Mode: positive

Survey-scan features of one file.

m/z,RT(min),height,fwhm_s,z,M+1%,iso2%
116.974,6.11,4.1e0,4,-,-,-
121.957,6.11,2.0e0,4,-,-,-
111.982,6.12,2.4e1,9,-,-,-
165.974,6.12,4.1e0,4,-,-,-
115.965,6.13,1.9e1,5,-,-,-
145.934,6.13,1.3e1,3,-,-,-
144.975,6.13,2.0e0,3,-,-,-
112.970,6.14,8.8e0,8,-,-,-
743.107,6.14,2.0e0,5,-,-,-
116.984,6.15,4.1e0,5,-,-,-
1845.513,6.15,2.0e0,3,-,-,-
171.995,6.16,1.5e1,11,-,-,-
110.520,6.16,6.1e0,7,-,-,-
211.135,6.16,4.1e0,3,-,-,-
155.972,6.16,4.1e0,3,-,-,-
166.982,6.16,3.0e0,4,-,-,-
167.991,6.16,3.0e0,4,-,-,-
126.966,6.16,8.1e0,4,-,-,-
143.057,6.16,3.0e0,2,-,-,-
565.193,6.16,2.0e0,4,-,-,-
169.976,6.17,1.4e1,5,-,-,-
117.937,6.17,1.1e1,10,-,-,-
158.007,6.19,1.7e1,5,-,-,-
117.931,6.19,6.2e0,5,-,-,-
115.969,6.21,1.7e1,2,-,-,-
102.089,6.21,7.1e0,4,-,-,-
100.014,6.21,4.1e0,4,-,-,-
236.946,6.22,1.1e1,3,-,-,-
442.296,6.22,3.0e0,3,-,-,-
557.165,6.22,2.0e1,4,-,-,-
182.984,6.22,1.4e1,5,-,-,-
158.001,6.22,1.4e1,4,-,-,-
149.963,6.25,8.1e0,4,-,-,-
138.977,6.26,4.1e0,6,-,-,-
1147.773,6.26,2.0e0,4,-,-,-
102.095,6.27,8.1e0,7,-,-,-
115.070,6.27,6.1e0,4,-,-,-
100.010,6.27,5.1e0,5,-,-,-
102.506,6.27,4.1e0,3,-,-,-
113.519,6.27,3.0e0,4,-,-,-
117.955,6.27,9.1e0,7,-,-,-
199.985,6.27,6.1e0,3,-,-,-
139.023,6.27,5.1e0,6,-,-,-
796.276,6.27,2.0e0,4,-,-,-
169.980,6.28,1.3e1,3,-,-,-
254.880,6.28,2.0e0,5,-,-,-
430.133,6.29,2.9e1,4,-,-,-
852.343,6.29,3.0e0,5,-,-,-
126.961,6.32,7.1e0,4,-,-,-
149.950,6.32,6.7e0,3,-,-,-
154.996,6.33,1.9e1,9,-,-,-
109.030,6.33,4.1e0,4,-,-,-
224.017,6.33,3.0e0,4,-,-,-
102.090,6.33,1.1e1,4,-,-,-
1702.621,6.34,2.0e0,3,-,-,-
100.509,6.35,1.7e1,25,-,-,-
133.102,6.36,2.0e0,4,-,-,-
731.193,6.36,2.0e0,4,-,-,-
110.023,6.37,1.5e1,3,-,-,-
130.007,6.37,1.1e1,4,-,-,-
1461.441,6.38,3.0e0,5,-,-,-
188.969,6.38,3.0e0,6,-,-,-
184.988,6.40,1.2e1,5,-,-,-
149.954,6.40,8.1e0,3,-,-,-
111.984,6.42,2.8e1,18,-,-,-
236.943,6.42,8.1e0,3,-,-,-
177.052,6.42,6.1e0,6,-,-,-
570.356,6.42,2.0e0,4,-,-,-
114.972,6.43,1.1e1,7,-,-,-
169.977,6.44,1.7e1,7,-,-,-
258.887,6.44,1.3e1,15,-,-,-
130.011,6.44,1.1e1,5,-,-,-
195.136,6.44,7.1e0,4,-,-,-
149.026,6.44,5.1e0,3,-,-,-
275.899,6.47,4.1e0,5,-,-,-
112.520,6.48,8.8e0,9,-,-,-
137.987,6.48,6.1e0,6,-,-,-
112.018,6.49,3.0e1,23,-,-,-
117.933,6.49,9.1e0,4,-,-,-
185.988,6.49,8.1e0,4,-,-,-
110.522,6.49,3.0e0,3,-,-,-
127.966,6.49,6.1e0,5,-,-,-
110.018,6.50,2.4e1,19,-,-,-
158.001,6.50,2.1e1,5,-,-,-
313.906,6.51,4.1e0,3,-,-,-
125.967,6.52,6.1e0,5,-,-,-
176.977,6.53,8.6e0,5,-,-,-
241.882,6.55,1.2e1,3,-,-,-
165.981,6.56,6.4e0,8,-,-,-
149.957,6.57,1.2e1,2,-,-,-
139.987,6.58,1.9e1,5,-,-,-
185.987,6.58,6.1e0,5,-,-,-
287.878,6.58,2.0e0,4,-,-,-
100.006,6.59,4.1e0,5,-,-,-
129.953,6.59,3.0e0,5,-,-,-
282.217,6.59,3.0e0,4,-,-,-
137.990,6.60,4.1e0,4,-,-,-
112.965,6.62,1.2e1,8,-,-,-
112.512,6.62,6.1e0,4,-,-,-
117.936,6.63,8.1e0,5,-,-,-
